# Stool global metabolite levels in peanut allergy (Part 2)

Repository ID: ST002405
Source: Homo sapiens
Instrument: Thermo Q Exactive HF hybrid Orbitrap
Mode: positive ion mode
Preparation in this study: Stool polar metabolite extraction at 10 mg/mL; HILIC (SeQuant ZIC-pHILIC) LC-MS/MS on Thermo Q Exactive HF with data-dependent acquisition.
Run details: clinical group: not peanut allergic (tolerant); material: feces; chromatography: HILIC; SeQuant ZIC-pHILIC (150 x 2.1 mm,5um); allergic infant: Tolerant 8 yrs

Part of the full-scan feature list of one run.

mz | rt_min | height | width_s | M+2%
107.878 | 8.23 | 1.8e5 | 14 | -
133.004 | 8.23 | 1.6e5 | 11 | -
121.040 | 8.27 | 7.8e5 | 14 | -
176.091 | 8.27 | 3.5e5 | 6 | -
150.496 | 8.27 | 3.4e5 | 14 | -
295.127 | 8.27 | 3.3e5 | 19 | -
146.060 | 8.27 | 3.0e5 | 11 | -
147.066 | 8.27 | 2.6e5 | 11 | -
205.150 | 8.27 | 2.5e5 | 16 | -
244.130 | 8.27 | 2.2e5 | 5 | -
201.088 | 8.27 | 2.2e5 | 11 | -
121.782 | 8.27 | 2.0e5 | 19 | -
317.083 | 8.27 | 1.9e5 | 11 | -
102.056 | 8.29 | 8.1e5 | 16 | -
311.119 | 8.29 | 7.8e5 | 16 | -
152.129 | 8.29 | 7.4e5 | 34 | -
132.075 | 8.29 | 6.0e5 | 8 | -
261.143 | 8.29 | 5.9e5 | 11 | -
139.021 | 8.29 | 5.2e5 | 10 | -
151.056 | 8.29 | 5.2e5 | 15 | -
118.074 | 8.29 | 5.2e5 | 11 | -
169.098 | 8.29 | 4.5e5 | 20 | -
310.144 | 8.29 | 4.3e5 | 8 | -
174.124 | 8.29 | 3.4e5 | 8 | -
189.074 | 8.29 | 3.3e5 | 16 | -
213.088 | 8.29 | 3.1e5 | 16 | -
183.075 | 8.29 | 2.6e5 | 10 | -
80.063 | 8.29 | 2.5e5 | 17 | -
159.092 | 8.29 | 2.4e5 | 14 | -
254.101 | 8.29 | 2.3e5 | 14 | -
233.114 | 8.29 | 1.9e5 | 18 | -
227.078 | 8.29 | 1.8e5 | 11 | -
196.098 | 8.29 | 1.7e5 | 10 | -
191.049 | 8.29 | 1.7e5 | 8 | -
149.656 | 8.29 | 1.5e5 | 11 | -
196.072 | 8.29 | 1.5e5 | 6 | -
232.119 | 8.31 | 8.4e5 | 31 | -
139.081 | 8.31 | 6.1e5 | 17 | -
140.048 | 8.31 | 5.2e5 | 16 | -
290.141 | 8.31 | 3.6e5 | 19 | -
231.118 | 8.31 | 3.6e5 | 23 | -
138.049 | 8.31 | 3.5e5 | 7 | -
288.227 | 8.31 | 3.4e5 | 20 | -
118.101 | 8.31 | 2.9e5 | 18 | -
87.027 | 8.31 | 2.9e5 | 10 | -
230.101 | 8.31 | 2.9e5 | 16 | -
176.128 | 8.31 | 2.7e5 | 8 | -
233.112 | 8.31 | 2.5e5 | 21 | -
217.156 | 8.31 | 2.3e5 | 15 | -
88.062 | 8.31 | 2.2e5 | 8 | -
158.068 | 8.31 | 2.2e5 | 7 | -
163.133 | 8.31 | 2.1e5 | 27 | -
643.242 | 8.31 | 2.0e5 | 35 | -
74.097 | 8.31 | 2.0e5 | 8 | -
214.090 | 8.31 | 1.9e5 | 34 | -
196.060 | 8.31 | 1.9e5 | 20 | -
255.144 | 8.31 | 1.8e5 | 11 | -
240.085 | 8.31 | 1.7e5 | 26 | -
238.108 | 8.31 | 1.7e5 | 6 | -
253.118 | 8.31 | 1.6e5 | 16 | -
206.095 | 8.31 | 1.4e5 | 16 | -
311.123 | 8.34 | 7.4e5 | 17 | -
232.117 | 8.34 | 7.1e5 | 29 | -
174.113 | 8.34 | 3.9e5 | 19 | -
148.043 | 8.34 | 3.2e5 | 8 | -
229.117 | 8.34 | 2.8e5 | 8 | -
213.086 | 8.34 | 2.7e5 | 14 | -
295.130 | 8.34 | 2.6e5 | 13 | -
638.286 | 8.34 | 2.3e5 | 19 | -
93.045 | 8.34 | 2.2e5 | 11 | -
291.107 | 8.34 | 2.2e5 | 14 | -
187.037 | 8.34 | 2.1e5 | 12 | -
85.029 | 8.34 | 1.8e5 | 10 | -
150.497 | 8.34 | 1.8e5 | 8 | -
197.092 | 8.34 | 1.7e5 | 29 | -
858.387 | 8.34 | 1.7e5 | 10 | -
291.157 | 8.34 | 1.7e5 | 20 | -
301.139 | 8.34 | 1.6e5 | 10 | -
272.126 | 8.34 | 1.6e5 | 10 | -
272.123 | 8.34 | 1.5e5 | 12 | -
220.119 | 8.34 | 1.5e5 | 25 | -
146.981 | 8.34 | 1.5e5 | 11 | -
244.128 | 8.34 | 1.5e5 | 19 | -
202.108 | 8.34 | 1.4e5 | 10 | -
273.215 | 8.34 | 1.4e5 | 10 | -
288.230 | 8.37 | 3.9e5 | 18 | -
236.112 | 8.37 | 3.6e5 | 28 | -
204.141 | 8.37 | 2.2e5 | 12 | -
191.092 | 8.37 | 1.8e5 | 18 | -
238.084 | 8.37 | 1.7e5 | 15 | -
196.061 | 8.37 | 1.6e5 | 16 | -
255.146 | 8.37 | 1.4e5 | 8 | -
172.097 | 8.37 | 1.4e5 | 17 | -
240.142 | 8.37 | 1.4e5 | 12 | -
231.116 | 8.40 | 2.9e5 | 21 | -
230.103 | 8.40 | 2.7e5 | 22 | -
238.081 | 8.40 | 2.1e5 | 11 | -
278.122 | 8.40 | 2.0e5 | 22 | -
217.154 | 8.40 | 1.9e5 | 23 | -
173.081 | 8.40 | 1.7e5 | 14 | -
